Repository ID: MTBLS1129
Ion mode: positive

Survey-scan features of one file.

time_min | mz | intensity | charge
6.02 | 483.248 | 5.1e4 | 1
6.02 | 621.285 | 3.8e4 | 1
6.04 | 104.108 | 1.5e5 | -
6.11 | 424.342 | 1.4e5 | 1
6.12 | 573.173 | 4.2e4 | 1
6.13 | 508.341 | 7.4e4 | 1
6.14 | 286.310 | 5.6e4 | 1
6.15 | 454.295 | 1.9e5 | 1
6.15 | 313.276 | 1.6e5 | 1
6.17 | 518.323 | 5.9e5 | 1
6.17 | 462.298 | 5.1e4 | 1
6.17 | 184.074 | 4.4e4 | -
6.17 | 496.341 | 2.1e6 | 1
6.17 | 267.648 | 3.1e5 | 2
6.17 | 104.108 | 1.0e5 | -
6.17 | 496.567 | 1.0e5 | 1
6.18 | 580.292 | 7.5e4 | 1
6.23 | 478.321 | 1.9e5 | 1
6.26 | 269.210 | 8.7e4 | 1
6.26 | 546.357 | 8.1e4 | 1
6.26 | 752.514 | 6.2e4 | 1
6.27 | 568.337 | 5.4e4 | 1
6.27 | 246.626 | 3.0e5 | 2
6.27 | 492.240 | 1.8e5 | 1
6.27 | 449.198 | 1.4e5 | 1
6.27 | 365.135 | 1.4e5 | 1
6.27 | 255.628 | 3.8e4 | 2
6.28 | 436.282 | 3.8e5 | 1
6.28 | 476.274 | 3.5e5 | 1
6.28 | 454.510 | 1.6e5 | 1
6.28 | 708.487 | 1.4e5 | 1
6.28 | 473.269 | 1.1e5 | 2
6.28 | 454.679 | 6.2e4 | 1
6.28 | 454.788 | 4.3e4 | 1
6.28 | 454.295 | 3.3e6 | 1
6.28 | 945.521 | 5.1e4 | 1
6.29 | 313.276 | 1.9e5 | 1
6.29 | 494.291 | 3.7e5 | 2
6.29 | 664.462 | 1.8e5 | 1
6.29 | 486.302 | 4.2e4 | 2
6.30 | 987.568 | 1.1e5 | 1
6.31 | 669.418 | 5.5e4 | 1
6.31 | 497.347 | 4.8e6 | 1
6.31 | 518.326 | 2.5e6 | 1
6.31 | 496.567 | 1.4e6 | 1
6.31 | 991.673 | 9.2e5 | 1
6.31 | 496.741 | 4.4e5 | 1
6.31 | 496.854 | 3.8e5 | -
6.31 | 599.439 | 3.6e5 | 1
6.31 | 478.330 | 2.6e5 | 1
6.31 | 497.858 | 2.6e5 | -
6.31 | 497.963 | 1.7e5 | -
6.31 | 276.650 | 7.9e4 | 2
6.31 | 496.973 | 6.5e4 | -
6.31 | 498.109 | 5.6e4 | -
6.31 | 499.211 | 4.5e4 | -
6.32 | 496.348 | 7.7e6 | -
6.32 | 515.317 | 1.2e6 | 2
6.32 | 268.150 | 3.7e5 | -
6.32 | 762.980 | 2.7e5 | 2
6.32 | 507.321 | 1.3e5 | 2
6.32 | 267.815 | 9.5e4 | -
6.32 | 268.656 | 7.9e4 | -
6.32 | 625.394 | 6.5e4 | 1
6.32 | 184.074 | 5.4e4 | 1
6.32 | 280.174 | 4.7e4 | -
6.32 | 515.545 | 4.2e4 | -
6.32 | 524.301 | 3.8e4 | 2
6.32 | 620.437 | 2.4e5 | 1
6.32 | 580.292 | 2.4e5 | -
6.32 | 534.294 | 1.5e5 | 1
6.32 | 518.555 | 1.0e5 | -
6.32 | 526.301 | 5.1e4 | 2
6.32 | 356.529 | 4.7e4 | 3
6.33 | 480.310 | 2.2e5 | 1
6.33 | 339.291 | 1.3e5 | 1
6.33 | 459.249 | 1.0e5 | 1
6.33 | 597.283 | 3.8e4 | -
6.34 | 581.367 | 8.0e4 | 1
6.34 | 309.625 | 4.9e4 | 2
6.34 | 576.409 | 3.6e5 | 1
6.35 | 522.358 | 6.4e5 | 1
6.35 | 104.108 | 1.2e5 | 1
6.35 | 365.135 | 1.1e5 | 1
6.35 | 537.342 | 1.0e5 | 1
6.35 | 544.337 | 8.9e4 | 1
6.36 | 400.345 | 2.3e6 | 1
6.36 | 532.387 | 4.0e5 | 1
6.36 | 400.546 | 1.0e5 | 1
6.36 | 332.332 | 9.6e4 | 1
6.37 | 488.357 | 2.6e5 | 1
6.37 | 493.314 | 1.6e5 | 1
6.37 | 421.233 | 4.2e4 | -
6.37 | 427.306 | 3.8e4 | -
6.38 | 449.289 | 1.7e5 | 1
6.38 | 444.332 | 1.3e5 | 1
6.38 | 405.261 | 1.8e5 | 1
6.39 | 361.235 | 1.1e5 | 1
6.39 | 125.987 | 1.0e5 | 1
6.43 | 259.634 | 2.6e5 | 2
6.43 | 475.213 | 2.3e5 | -
6.43 | 518.257 | 1.8e5 | 1
6.44 | 479.288 | 1.1e5 | 2
6.44 | 544.337 | 9.1e5 | 1
6.44 | 502.292 | 4.8e5 | 1
6.44 | 339.291 | 3.0e5 | 1
6.44 | 480.531 | 2.6e5 | 1
6.44 | 372.349 | 1.3e5 | 1
6.44 | 239.636 | 1.2e5 | 2
6.44 | 499.285 | 1.2e5 | 2
6.44 | 480.708 | 9.5e4 | 1
6.44 | 480.817 | 6.2e4 | 1
6.44 | 997.555 | 6.0e4 | 1
6.45 | 462.298 | 6.4e5 | 1
6.45 | 440.527 | 1.2e5 | 1
6.45 | 435.218 | 8.1e4 | 1
6.45 | 957.558 | 4.7e4 | 1
6.45 | 440.695 | 3.9e4 | -
6.45 | 480.310 | 4.5e6 | 1
6.45 | 440.314 | 2.7e6 | 1
6.45 | 422.304 | 1.8e5 | 1
6.45 | 520.308 | 8.9e4 | 2
6.45 | 397.272 | 5.2e4 | 1
6.46 | 426.359 | 4.5e5 | 1
6.46 | 478.276 | 1.8e5 | 2
6.46 | 500.308 | 7.7e4 | 2
6.46 | 955.543 | 7.6e4 | 1
6.47 | 280.657 | 3.3e5 | 2
6.47 | 522.771 | 2.1e5 | 1
6.47 | 458.279 | 1.0e5 | 2
6.47 | 522.589 | 7.2e5 | 1
6.47 | 522.883 | 1.5e5 | -
6.47 | 523.886 | 9.2e4 | -
6.47 | 524.021 | 4.8e4 | -
6.47 | 915.546 | 4.5e4 | 1
6.48 | 522.359 | 6.8e6 | 1
6.48 | 420.288 | 7.1e4 | 1
6.48 | 875.585 | 5.8e4 | 1
6.48 | 438.302 | 6.3e6 | -
6.48 | 482.362 | 3.5e6 | 1
6.48 | 439.304 | 3.0e6 | -
6.48 | 438.511 | 7.8e5 | 1
6.48 | 460.281 | 6.9e5 | 1
6.48 | 438.678 | 2.6e5 | 1
6.48 | 433.203 | 2.4e5 | 1
6.48 | 499.302 | 2.2e5 | 2
6.48 | 438.782 | 1.8e5 | -
6.48 | 266.284 | 1.7e5 | 1
6.48 | 482.585 | 1.2e5 | 1
6.48 | 913.530 | 9.8e4 | 1
6.48 | 439.797 | 7.5e4 | -
6.48 | 284.295 | 5.9e4 | -
6.48 | 417.236 | 4.3e4 | 1
6.49 | 238.627 | 3.2e5 | 2
6.49 | 457.274 | 2.4e5 | 2
6.49 | 456.219 | 3.8e4 | -
6.49 | 476.247 | 2.0e5 | -
6.49 | 260.658 | 8.9e4 | 2
6.50 | 504.344 | 2.0e5 | 1
6.50 | 560.312 | 4.7e4 | -
6.51 | 84.959 | 8.6e5 | -
6.52 | 502.304 | 5.8e4 | -
6.52 | 468.309 | 3.9e4 | -
6.53 | 532.346 | 6.1e4 | 1
6.53 | 259.634 | 4.1e4 | -
6.53 | 510.355 | 2.0e5 | 1
6.53 | 414.357 | 4.3e4 | 1
6.55 | 383.206 | 2.5e5 | 1
6.57 | 452.374 | 5.2e4 | 1
6.61 | 466.328 | 2.0e5 | 1
6.62 | 506.327 | 1.4e5 | 1
6.62 | 414.357 | 6.2e4 | 1
6.62 | 464.315 | 9.3e5 | 1
6.62 | 358.369 | 5.8e4 | 1
6.62 | 486.293 | 4.9e4 | 1
6.62 | 464.532 | 3.8e4 | 1
6.62 | 459.218 | 3.8e4 | 1
6.62 | 532.382 | 3.7e4 | -
6.63 | 251.636 | 4.0e4 | 2
6.63 | 508.378 | 2.3e5 | 1
6.63 | 530.358 | 4.7e4 | 1
6.64 | 570.353 | 1.7e5 | 1
6.64 | 548.374 | 6.2e5 | 1
6.64 | 293.662 | 8.2e4 | 2
6.65 | 104.106 | 9.1e4 | -
6.65 | 468.310 | 3.8e5 | 1
6.67 | 532.341 | 6.4e4 | -
6.68 | 510.355 | 5.1e5 | 1
6.68 | 274.656 | 5.5e4 | 2
6.71 | 327.252 | 4.4e5 | 1
6.71 | 283.223 | 2.1e5 | 1
6.71 | 542.440 | 4.4e4 | 1
6.71 | 305.269 | 3.7e4 | 1
6.72 | 454.326 | 4.4e4 | 1
6.73 | 452.313 | 4.2e5 | 1
6.79 | 125.987 | 9.4e4 | -
6.79 | 490.329 | 7.2e4 | 1
6.80 | 536.371 | 3.7e4 | -
6.83 | 360.363 | 4.4e4 | 1
6.84 | 454.329 | 1.6e5 | 1
6.85 | 474.294 | 6.3e4 | 1
6.85 | 428.749 | 4.5e4 | 1
6.85 | 452.530 | 4.3e4 | 1
6.85 | 428.377 | 2.4e6 | 1
6.85 | 452.313 | 9.2e5 | 1
6.85 | 428.584 | 1.3e5 | 1
6.85 | 450.357 | 1.1e5 | 1
6.85 | 245.635 | 4.4e4 | -
6.86 | 496.375 | 3.7e4 | 1
6.88 | 260.638 | 7.5e4 | 2
6.88 | 482.326 | 9.3e5 | 1
6.88 | 341.307 | 5.3e5 | 1
6.88 | 504.307 | 1.2e5 | 1
6.88 | 520.271 | 4.8e4 | 1
6.89 | 454.390 | 9.9e4 | 1
6.90 | 546.353 | 3.9e5 | 1
6.90 | 524.372 | 1.2e6 | 1
6.90 | 524.605 | 4.3e4 | 1
6.91 | 281.662 | 9.1e4 | 2
6.91 | 104.107 | 6.6e4 | 1
6.94 | 400.378 | 1.9e5 | 1
6.96 | 124.086 | 5.7e4 | -
6.99 | 480.404 | 3.8e4 | 1
7.00 | 425.215 | 1.6e5 | 1
7.00 | 782.565 | 5.0e4 | 1
7.01 | 214.919 | 9.3e5 | -
7.01 | 84.959 | 7.7e5 | -
7.02 | 520.274 | 2.2e5 | 1
7.02 | 538.243 | 4.4e4 | 1
7.02 | 483.329 | 3.2e6 | 1
7.02 | 504.307 | 1.6e6 | 1
7.02 | 482.546 | 8.5e5 | 1
7.02 | 260.641 | 4.0e5 | 2
7.02 | 501.298 | 3.8e5 | 2
7.02 | 482.834 | 1.9e5 | -
7.02 | 477.230 | 1.6e5 | 1
7.02 | 483.833 | 1.1e5 | -
7.02 | 461.263 | 9.0e4 | 1
7.02 | 493.312 | 6.9e4 | 2
7.02 | 504.533 | 6.2e4 | 1
7.03 | 482.329 | 5.8e6 | -
7.03 | 464.315 | 1.4e6 | 1
7.03 | 341.306 | 9.5e5 | 1
7.03 | 482.720 | 2.8e5 | -
7.03 | 963.638 | 2.7e5 | 1
7.03 | 310.309 | 9.9e4 | 1
7.03 | 464.531 | 6.2e4 | 1
7.03 | 483.999 | 5.4e4 | -
7.03 | 985.611 | 5.0e4 | 1
7.05 | 522.322 | 3.5e5 | 2
7.05 | 524.602 | 1.2e6 | 1
7.05 | 524.902 | 2.8e5 | -
7.05 | 525.900 | 2.0e5 | -
7.05 | 525.793 | 1.9e5 | -
7.05 | 506.359 | 1.5e5 | 1
7.05 | 526.042 | 1.4e5 | -
7.05 | 526.178 | 6.9e4 | -
7.05 | 525.019 | 4.5e4 | -
7.05 | 514.332 | 4.1e4 | 2
7.06 | 525.376 | 3.8e6 | 1
7.06 | 281.662 | 5.4e5 | 2
7.06 | 627.469 | 8.4e4 | 1
7.07 | 524.376 | 5.7e6 | -
7.07 | 543.344 | 1.9e5 | 2
7.07 | 562.327 | 1.5e5 | 1
7.07 | 608.323 | 7.3e4 | 1
7.08 | 546.353 | 2.8e6 | 1
7.08 | 487.277 | 1.1e5 | 1
7.08 | 546.592 | 1.1e5 | 1
7.10 | 104.106 | 1.1e5 | 1
7.10 | 501.339 | 6.9e4 | 1
7.10 | 570.473 | 4.4e4 | 1
7.13 | 508.341 | 2.2e5 | 1
7.14 | 425.266 | 5.8e4 | 1
7.14 | 125.985 | 5.4e4 | -
7.15 | 550.388 | 5.1e5 | 1
7.15 | 294.671 | 3.8e4 | 2
7.19 | 572.368 | 1.7e5 | 1
7.20 | 782.564 | 6.6e4 | 1
7.20 | 546.353 | 6.1e4 | -
7.20 | 341.178 | 5.6e4 | 1
7.20 | 303.231 | 4.0e5 | 1
7.22 | 504.280 | 1.0e5 | 1
7.22 | 461.234 | 6.9e4 | 1
7.22 | 466.334 | 5.2e6 | -
7.22 | 468.345 | 3.3e6 | 1
7.22 | 467.336 | 2.7e6 | -
7.22 | 488.312 | 1.3e6 | 1
7.22 | 466.549 | 6.4e5 | 1
7.22 | 490.326 | 4.6e5 | 1
7.22 | 466.718 | 2.6e5 | -
7.22 | 294.315 | 1.9e5 | 1
7.22 | 466.827 | 1.9e5 | -
7.22 | 450.334 | 1.8e5 | 1
7.22 | 485.302 | 1.1e5 | 2
7.22 | 468.563 | 1.0e5 | 1
7.22 | 486.311 | 9.2e4 | 2
7.22 | 253.649 | 6.5e4 | 2
7.22 | 445.267 | 5.4e4 | 1
7.22 | 425.303 | 4.8e4 | 1
7.22 | 312.327 | 4.8e4 | 1
7.23 | 252.643 | 1.6e5 | 2
7.23 | 467.827 | 1.1e5 | -
7.23 | 448.318 | 4.8e4 | -
7.24 | 456.404 | 5.7e5 | 1
7.24 | 508.373 | 2.3e5 | 1
7.25 | 510.391 | 1.5e6 | 1
7.25 | 510.622 | 5.2e4 | 1
7.26 | 530.355 | 3.9e4 | 1
7.26 | 532.378 | 5.0e5 | 1
7.26 | 482.420 | 5.9e4 | 1
7.28 | 526.314 | 3.7e5 | 1
7.28 | 341.304 | 4.3e4 | 1
7.29 | 548.296 | 7.3e4 | 1
7.29 | 279.233 | 7.3e4 | -
7.30 | 576.408 | 7.2e4 | 1
7.31 | 492.345 | 1.2e5 | -
7.33 | 263.234 | 5.9e4 | 1
7.33 | 337.274 | 5.6e4 | 1
7.33 | 377.265 | 5.6e4 | 1
7.33 | 197.120 | 4.2e4 | 2
7.41 | 496.339 | 4.4e4 | 1
7.42 | 492.345 | 6.2e4 | -
7.43 | 538.386 | 5.3e4 | 1
7.46 | 329.246 | 2.4e6 | 1
7.46 | 367.194 | 2.9e5 | 1
7.46 | 373.210 | 2.3e5 | 1
7.46 | 311.236 | 1.8e5 | 1
7.46 | 782.565 | 1.4e5 | 1
7.46 | 385.167 | 1.3e5 | 1
7.46 | 351.217 | 5.0e4 | 1
7.46 | 329.576 | 4.8e4 | 1
7.46 | 518.359 | 4.4e4 | 1
7.46 | 808.579 | 4.4e4 | 1
7.47 | 480.346 | 7.0e4 | 1
7.51 | 84.959 | 7.8e5 | -
7.51 | 214.089 | 4.6e4 | 1
7.54 | 237.222 | 5.2e4 | -
7.55 | 742.496 | 5.3e5 | 1
7.56 | 735.398 | 7.6e5 | 1
7.56 | 714.467 | 6.8e5 | 1
7.56 | 307.127 | 1.5e5 | 1
7.56 | 473.193 | 5.2e5 | 1
7.56 | 719.803 | 1.3e5 | -
7.56 | 719.910 | 1.2e5 | 1
7.57 | 719.426 | 4.8e6 | 1
7.57 | 719.696 | 3.8e5 | 1
7.57 | 720.042 | 9.2e4 | 1
7.57 | 741.403 | 1.1e5 | -
7.58 | 717.409 | 1.1e6 | 1
7.58 | 287.239 | 3.3e5 | -
7.58 | 361.165 | 1.6e5 | 1
7.58 | 343.195 | 1.4e5 | 1
7.58 | 269.227 | 1.0e5 | -
7.58 | 305.562 | 5.8e4 | 1
7.58 | 288.239 | 5.5e4 | 1
7.58 | 733.381 | 5.2e4 | 1
7.59 | 305.248 | 3.0e6 | 1
7.59 | 782.565 | 2.2e5 | 1
7.59 | 349.211 | 1.5e5 | 1
7.59 | 808.579 | 6.9e4 | -
7.59 | 221.154 | 5.4e4 | 1
7.60 | 480.346 | 1.3e5 | 1
7.61 | 368.425 | 8.4e4 | 1
7.61 | 282.277 | 3.8e4 | 1
7.65 | 331.262 | 5.4e5 | 1
7.67 | 375.226 | 9.0e4 | 1
7.68 | 760.582 | 2.2e5 | 1
7.68 | 281.247 | 8.2e4 | -
7.68 | 786.599 | 7.1e4 | 1
7.68 | 788.614 | 4.7e4 | 1
7.68 | 583.322 | 3.8e4 | 1
7.68 | 341.304 | 3.8e4 | 1
7.69 | 263.237 | 1.5e6 | 1
7.69 | 245.227 | 3.5e5 | 1
7.69 | 808.582 | 2.3e5 | 1
7.69 | 756.550 | 9.0e4 | 1
7.69 | 780.551 | 4.9e4 | 1
7.69 | 319.193 | 4.3e4 | 1
7.69 | 725.553 | 4.2e4 | -
7.69 | 782.565 | 7.2e5 | 1
7.69 | 337.169 | 2.1e5 | 1
7.69 | 810.596 | 1.8e5 | 1
7.69 | 325.209 | 8.0e4 | 1
7.69 | 828.549 | 6.7e4 | 1
7.69 | 752.521 | 6.0e4 | 1
7.69 | 802.535 | 5.8e4 | 1
7.70 | 804.548 | 6.5e4 | 1
7.70 | 778.533 | 6.2e4 | 1
7.73 | 623.317 | 6.1e4 | -
7.73 | 313.275 | 1.0e5 | 1
7.78 | 510.354 | 2.2e5 | 1
7.78 | 532.352 | 6.0e4 | -
7.79 | 282.222 | 2.8e5 | 1
7.80 | 576.409 | 5.6e4 | -
7.80 | 552.401 | 1.9e5 | 1
7.80 | 574.382 | 8.9e4 | 1
7.81 | 90.507 | 4.4e4 | -
7.82 | 339.288 | 5.5e4 | 1
7.83 | 536.371 | 6.9e4 | -
